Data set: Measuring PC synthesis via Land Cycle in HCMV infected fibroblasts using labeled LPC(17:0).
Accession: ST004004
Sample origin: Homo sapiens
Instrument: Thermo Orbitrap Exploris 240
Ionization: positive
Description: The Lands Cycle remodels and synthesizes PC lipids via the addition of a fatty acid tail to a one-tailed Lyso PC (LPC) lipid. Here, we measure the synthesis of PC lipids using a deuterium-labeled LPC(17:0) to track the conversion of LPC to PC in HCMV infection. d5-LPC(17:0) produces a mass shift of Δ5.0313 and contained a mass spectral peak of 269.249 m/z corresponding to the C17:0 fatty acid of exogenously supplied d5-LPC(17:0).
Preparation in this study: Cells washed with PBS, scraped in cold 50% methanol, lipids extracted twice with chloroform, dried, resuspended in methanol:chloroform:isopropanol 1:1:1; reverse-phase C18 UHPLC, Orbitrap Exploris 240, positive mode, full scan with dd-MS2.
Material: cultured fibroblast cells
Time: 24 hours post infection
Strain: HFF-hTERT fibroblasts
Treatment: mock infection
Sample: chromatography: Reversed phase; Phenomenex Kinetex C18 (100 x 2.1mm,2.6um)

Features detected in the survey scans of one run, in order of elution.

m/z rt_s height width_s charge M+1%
784.508 409 8.6e5 17 - -
793.543 410 1.9e6 9 1 45
776.579 410 1.5e6 8 1 57
719.541 410 2.9e6 15 - -
586.504 411 1.4e7 6 1 37
397.331 411 4.4e6 7 1 27
656.582 411 1.6e6 7 1 36
607.433 411 7.7e5 7 1 41
670.598 412 8.8e6 7 1 43
425.362 412 4.6e6 7 1 29
591.459 412 3.9e6 6 1 36
628.551 412 1.1e6 7 - -
492.477 413 1.2e6 4 1 33
718.537 414 5.8e6 17 - -
858.524 414 9.2e5 12 1 53
730.537 414 1.9e7 21 1 45
780.553 414 1.5e7 14 1 46
752.519 416 1.0e6 11 1 56
802.535 416 8.3e5 9 1 54
729.590 417 4.0e6 11 - -
728.519 417 2.2e6 10 1 55
706.537 419 4.8e7 13 1 43
730.593 419 2.0e6 12 1 24
768.553 419 1.7e6 12 - -
933.542 419 1.6e6 5 1 52
911.560 420 7.7e6 5 1 48
240.269 420 2.6e6 4 1 19
727.572 420 1.8e6 7 1 55
887.561 420 9.9e5 5 1 52
677.582 420 8.3e5 9 1 54
906.605 421 1.6e7 5 1 55
629.550 421 1.1e7 5 1 43
889.578 421 6.8e6 5 1 56
518.493 421 3.0e6 4 1 39
705.590 422 3.1e7 8 1 47
836.542 422 3.8e6 16 1 52
605.550 422 2.1e6 4 1 44
882.605 422 1.9e6 5 1 41
1466.909 422 1.5e6 4 1 83
690.506 422 1.3e6 9 1 43
865.579 422 1.1e6 4 1 43
769.556 422 8.6e5 11 - -
1483.936 422 8.6e5 3 1 54
756.553 423 1.7e7 9 1 47
1237.814 423 4.3e6 5 1 60
788.542 423 3.1e6 8 1 49
762.527 423 2.3e6 23 1 50
776.542 423 1.0e6 7 1 51
744.553 423 5.1e6 12 1 46
369.351 423 2.7e6 4 1 27
764.521 424 2.3e7 4 1 50
717.590 424 7.1e6 8 1 42
838.559 424 2.5e6 8 1 56
932.620 424 1.6e6 5 1 56
795.572 424 1.4e6 11 1 23
865.700 424 1.1e6 4 - -
732.553 425 2.0e8 11 1 45
716.522 425 4.0e6 6 1 47
786.503 425 1.7e6 6 1 58
1263.830 426 1.4e7 4 1 72
814.558 426 4.2e6 11 1 49
1285.812 426 2.6e6 5 1 66
536.503 426 1.5e6 4 1 39
814.603 426 7.8e5 4 1 51
722.511 427 9.0e6 5 1 45
740.521 427 6.9e6 5 1 52
794.568 427 2.3e6 13 - -
754.535 427 6.8e6 11 1 50
506.493 427 1.3e6 4 1 48
920.621 427 1.2e6 5 1 52
762.503 427 1.0e6 5 1 53
822.522 427 9.7e5 9 1 47
631.565 427 8.3e5 6 1 44
744.493 428 1.6e6 6 1 51
266.284 428 1.2e6 5 - -
925.576 428 7.5e5 5 1 40
806.568 430 2.3e7 15 1 51
828.550 430 1.3e6 8 1 44
790.537 431 6.0e6 6 1 51
812.519 431 2.0e6 4 1 47
858.620 431 1.0e6 6 1 72
842.625 432 9.5e5 6 1 57
962.676 432 7.7e5 6 1 54
967.631 432 7.6e5 6 1 84
758.568 432 1.3e8 13 1 48
782.568 432 7.7e7 11 1 47
720.553 432 1.9e7 10 1 43
766.537 433 8.0e6 6 1 51
804.550 433 3.4e6 11 1 44
519.139 433 1.1e6 4 - -
536.165 434 1.1e7 4 1 31
503.107 434 2.9e6 4 1 29
788.519 434 2.2e6 6 1 43
299.061 434 8.4e5 4 - -
812.540 435 5.5e6 14 1 51
742.536 435 1.6e6 11 - -
790.558 436 1.6e7 17 1 51
764.557 436 2.5e6 11 1 44
425.362 436 1.6e6 10 - -
834.522 436 1.4e6 13 1 54
640.550 436 9.0e5 10 1 40
642.566 436 1.9e7 10 1 40
397.331 436 1.6e7 10 1 26
832.584 436 1.1e7 11 1 55
600.519 436 2.6e6 10 1 36
719.605 436 7.6e5 8 1 43
558.472 437 3.3e7 10 1 36
563.428 437 7.9e6 10 1 34
369.300 437 5.4e6 10 1 26
770.568 437 3.3e6 16 1 43
628.551 437 3.2e6 10 1 43
690.542 437 1.2e6 14 - -
884.636 437 9.3e5 5 1 40
840.574 437 8.6e5 15 1 66
1106.755 437 7.7e5 6 1 66
579.402 438 2.0e6 9 1 36
792.552 438 1.7e6 6 1 58
585.483 438 1.1e6 10 - -
731.605 439 1.7e7 10 1 44
830.566 439 2.7e6 14 1 55
753.587 439 1.4e6 7 1 58
778.536 439 1.2e6 4 1 57
746.569 440 3.9e7 12 1 46
748.527 441 1.6e7 6 1 47
770.508 441 5.1e6 5 1 49
934.636 441 1.1e6 5 1 45
679.598 441 1.0e6 7 1 53
810.590 442 8.1e6 10 1 19
816.574 442 1.2e6 18 1 62
749.577 442 8.8e5 11 - -
560.501 443 6.7e6 4 1 33
639.639 443 3.4e6 4 1 45
692.558 443 1.7e6 10 1 50
665.636 443 1.3e6 4 1 49
1098.013 443 1.1e6 3 1 67
625.624 443 8.8e5 3 - -
520.509 444 4.3e7 4 1 36
663.453 444 1.7e7 5 1 46
538.519 444 1.4e7 4 1 33
680.479 444 3.4e6 5 1 43
502.498 444 2.6e6 4 1 41
564.515 444 2.5e6 4 1 38
264.268 444 1.2e6 4 - -
1448.048 444 1.1e6 4 1 117
808.584 444 6.0e7 14 1 51
724.527 444 3.8e7 5 1 48
762.623 444 8.7e6 6 1 48
746.509 444 8.0e6 6 1 44
764.573 444 6.5e6 5 1 44
750.557 444 3.3e6 5 1 50
797.587 444 3.2e6 11 1 14
794.625 444 2.4e6 8 1 43
1132.771 444 2.1e6 5 1 75
836.606 444 1.5e6 10 1 27
1154.752 444 1.3e6 5 1 70
768.490 444 1.3e6 5 1 43
820.584 444 1.1e6 16 - -
858.599 444 1.1e6 6 1 45
583.508 444 7.6e5 5 1 50
772.584 445 2.4e7 10 - -
757.621 445 1.6e6 8 1 55
700.527 445 8.0e5 8 1 56
718.537 446 1.5e7 6 1 43
740.519 446 3.0e6 5 1 40
721.645 446 2.4e6 7 - -
762.501 446 8.5e5 4 1 34
577.519 446 8.1e5 6 - -
774.542 447 7.6e6 6 1 52
756.551 447 7.1e6 10 1 38
796.524 447 2.2e6 5 1 50
734.569 448 1.7e8 10 1 45
773.587 448 1.1e7 10 1 28
796.584 448 5.6e6 11 - -
716.558 448 5.0e6 12 1 59
565.566 448 2.1e6 6 1 42
784.584 448 6.3e7 15 1 53
1265.845 448 5.6e6 4 1 69
790.573 448 3.5e6 12 1 42
1287.827 448 2.0e6 5 1 78
722.648 448 1.2e6 7 1 28
733.622 449 3.0e6 8 1 61
1337.866 449 2.3e6 5 1 68
750.542 450 3.1e7 5 1 47
766.573 450 1.3e7 10 1 52
718.574 450 6.3e6 11 - -
772.524 450 6.2e6 5 1 43
1359.848 450 2.6e6 5 1 90
1510.121 450 2.1e6 5 1 90
1120.770 450 9.7e5 4 1 58
1354.893 450 8.3e5 3 - -
822.600 451 2.0e6 11 1 62
1494.146 451 1.3e6 6 1 73
720.580 451 1.1e6 6 - -
850.553 452 2.5e6 10 1 48
783.067 452 2.2e6 6 1 22
704.558 452 1.4e6 10 - -
783.636 452 1.3e6 9 - -
1532.102 452 8.1e5 8 1 96
1526.114 452 8.1e5 4 1 96
760.584 452 8.2e8 10 1 48
744.553 452 2.1e7 6 1 43
1520.162 452 4.8e6 6 1 95
766.534 452 3.9e6 6 1 46
1504.131 452 1.3e6 4 1 98
603.534 452 8.0e5 6 - -
792.552 453 1.3e7 5 1 61
742.574 453 2.1e6 10 1 42
814.534 453 2.0e6 5 1 58
772.076 453 1.1e6 6 - -
804.621 453 8.5e5 6 1 43
840.524 453 7.7e5 14 1 44
768.589 454 8.3e6 24 1 51
540.535 454 4.5e6 4 1 31
745.593 454 1.6e6 9 - -
792.589 455 8.1e6 13 1 49
798.539 455 3.1e6 9 1 42
842.589 455 1.0e6 17 1 58
706.574 455 9.9e5 10 - -
867.543 455 8.7e5 14 - -
768.552 456 3.8e7 5 1 45
776.557 456 2.4e6 6 1 45
750.590 456 1.3e6 8 - -
1546.177 456 1.2e6 8 1 82
1536.097 456 1.0e6 5 1 63
1528.130 456 1.0e6 6 1 101
812.516 456 9.6e5 5 1 51
627.534 456 8.1e5 4 - -
790.534 456 6.9e6 5 1 48
818.604 456 3.4e6 11 1 60
799.603 457 3.1e6 19 - -
676.527 457 9.3e5 6 - -
816.588 457 9.0e5 18 - -
738.542 458 1.9e6 10 1 55
824.555 458 1.3e6 10 - -
534.524 458 1.0e6 4 - -
268.300 458 7.9e5 4 - -
856.581 459 1.1e6 10 - -
877.572 459 8.4e5 12 - -
786.599 460 3.1e8 11 1 50
798.600 460 5.1e6 19 - -
796.075 460 1.2e6 10 - -
764.639 460 1.6e7 5 1 48
834.600 460 1.6e7 11 1 51
748.584 460 8.8e6 15 1 47
795.608 460 7.1e6 13 1 31
794.568 460 6.6e6 5 1 60
1108.771 460 4.0e6 4 1 62
638.655 460 3.2e6 5 1 51
1130.753 460 2.2e6 5 1 73
813.608 460 2.1e6 8 - -
732.589 460 1.6e6 10 - -
624.640 460 1.4e6 5 1 45
537.535 461 2.2e7 5 1 32
619.490 461 2.6e6 6 1 50
876.568 461 1.5e6 10 - -
684.613 461 1.4e6 6 1 53
816.550 461 1.3e6 6 1 53
614.535 462 1.4e7 6 1 36
698.629 462 7.8e6 6 1 49
610.184 462 2.8e6 4 1 37
453.394 462 2.8e6 5 1 29
748.524 462 1.7e6 6 1 53
810.599 463 8.8e7 12 1 49
1134.786 463 1.9e7 4 1 58
794.605 463 1.4e7 13 - -
1156.768 463 1.1e7 4 1 66
726.542 463 7.4e6 6 1 41
860.615 463 1.6e6 16 1 62
1182.765 463 8.9e5 3 1 73
702.542 464 1.4e7 6 1 43
809.652 464 1.9e6 8 - -
764.558 464 7.9e5 6 1 47
724.524 464 3.4e6 6 1 57
746.506 464 8.9e5 5 1 34
797.652 466 1.3e6 10 1 57
1194.816 467 1.8e6 4 1 76
774.600 468 2.4e7 13 - -
718.574 468 1.0e7 14 1 40
837.618 468 7.7e6 14 1 31
824.615 468 2.0e6 17 - -
613.515 468 1.3e6 8 - -
728.558 469 6.1e6 6 1 46
607.433 469 2.6e6 6 1 40
798.540 469 2.0e6 5 1 60
750.540 469 1.6e6 7 1 51
586.504 470 5.2e7 6 1 38
670.597 470 2.9e7 6 1 42
425.362 470 1.9e7 6 1 29
397.331 470 1.7e7 6 1 26
836.615 470 1.3e7 13 - -
591.459 470 1.2e7 6 1 38
776.558 470 6.3e6 6 1 53
656.582 470 5.4e6 6 1 36
369.300 470 3.1e6 7 1 21
1159.929 470 2.0e6 5 1 76
569.477 470 9.5e5 5 1 36
775.603 471 1.2e7 13 1 22
628.551 471 3.9e6 6 1 42
759.636 471 3.5e6 9 1 46
740.557 471 1.1e6 7 - -
1339.882 472 1.7e6 4 1 73
820.620 472 1.4e6 26 1 59
668.582 472 1.3e6 7 1 49
752.558 472 1.9e7 5 1 48
774.540 472 4.6e6 6 1 54
548.540 472 4.3e6 4 1 34
1361.864 472 1.6e6 5 1 82
566.550 472 1.4e6 4 1 47
946.717 472 1.2e6 4 1 54
968.699 472 8.6e5 4 1 53
770.568 473 1.4e7 5 1 49
720.590 473 6.2e6 11 1 46
792.550 473 2.9e6 6 1 49
790.532 473 1.5e6 6 - -
1122.786 473 9.0e5 4 1 76
826.595 473 8.7e5 5 1 49
782.605 473 8.5e5 22 1 51
1498.121 473 8.0e5 4 1 103
746.569 474 4.1e7 5 1 48
785.652 474 1.3e7 10 1 46
744.590 474 1.2e7 11 1 47
800.615 474 8.2e6 13 1 51
768.550 474 8.0e6 6 1 44
662.608 474 2.0e6 6 1 37
605.550 474 1.6e6 5 1 38
825.619 474 1.3e6 16 - -
1492.131 474 1.2e6 4 1 76
1516.129 474 1.0e6 5 1 69
1514.112 474 8.2e5 4 1 78
972.733 476 3.9e6 4 1 55
994.715 476 2.6e6 4 1 64
807.634 476 9.3e5 11 1 66
796.584 476 3.8e6 8 1 54
818.566 476 1.0e6 6 1 50
778.574 477 2.8e6 6 1 59
800.555 477 1.1e6 6 1 52
762.600 478 3.0e7 10 1 49
746.605 478 1.7e7 12 1 44
770.605 478 4.4e6 17 1 57
862.631 478 1.8e6 14 1 64
812.615 479 4.8e7 15 1 52
811.667 480 2.5e7 10 1 49
833.649 480 2.7e6 10 1 55
794.566 481 9.7e5 10 - -
895.574 483 8.9e5 11 1 67
772.584 484 2.9e6 10 1 56
878.584 484 1.9e6 14 1 61
776.556 484 1.6e6 5 1 39
811.099 484 7.9e5 8 1 28
788.615 484 2.7e8 11 1 49
838.631 484 8.5e6 15 1 52
796.620 484 6.0e6 18 1 47
772.621 484 4.2e6 14 1 43
754.574 484 3.3e6 10 1 51
776.617 484 1.1e6 13 1 69
826.571 484 8.2e5 10 1 70
684.202 485 2.7e6 5 1 52
862.571 485 1.1e6 5 1 49
1136.802 486 1.1e7 5 1 73
1158.783 486 7.1e6 5 1 70
821.649 486 7.9e5 12 1 63
799.667 488 6.9e6 10 1 49
1162.818 488 9.1e5 4 1 110
663.453 489 1.2e8 5 1 45
764.573 489 4.8e7 6 1 55
680.479 489 2.5e7 5 1 45
685.435 489 8.1e6 5 1 43
1342.926 489 5.7e6 4 1 82
736.542 489 2.3e6 6 1 50
607.391 489 2.1e6 5 1 37
701.409 489 1.4e6 5 1 49
780.589 489 1.2e6 9 1 56
1347.882 489 8.9e5 3 1 67
750.557 490 1.6e7 6 1 49
722.526 490 6.4e6 5 1 48
707.490 490 2.9e6 5 1 45
826.631 490 1.9e6 16 1 62
762.558 490 1.7e6 6 1 67
660.592 490 1.4e6 6 1 43
1228.012 490 1.3e6 3 1 77
1427.020 490 7.9e5 4 1 98
565.566 491 2.6e7 5 1 41
814.631 491 2.2e7 14 1 54
666.686 491 6.0e6 3 1 45
730.574 491 3.9e6 6 1 44
784.665 491 3.0e6 4 1 56
806.647 491 2.4e6 5 1 52
652.671 491 2.0e6 3 1 54
624.236 493 7.5e5 4 1 32
810.681 494 6.0e6 4 1 54
832.662 494 5.8e6 4 1 54
798.600 494 3.5e6 6 1 55
792.670 494 1.4e6 4 1 49
820.581 494 1.3e6 5 1 56
911.801 494 8.2e5 4 1 57
864.646 495 1.1e6 16 - -
756.590 496 7.8e5 10 - -
809.650 498 1.9e6 10 1 46
974.749 499 2.9e6 4 1 65
996.731 499 2.2e6 4 1 61
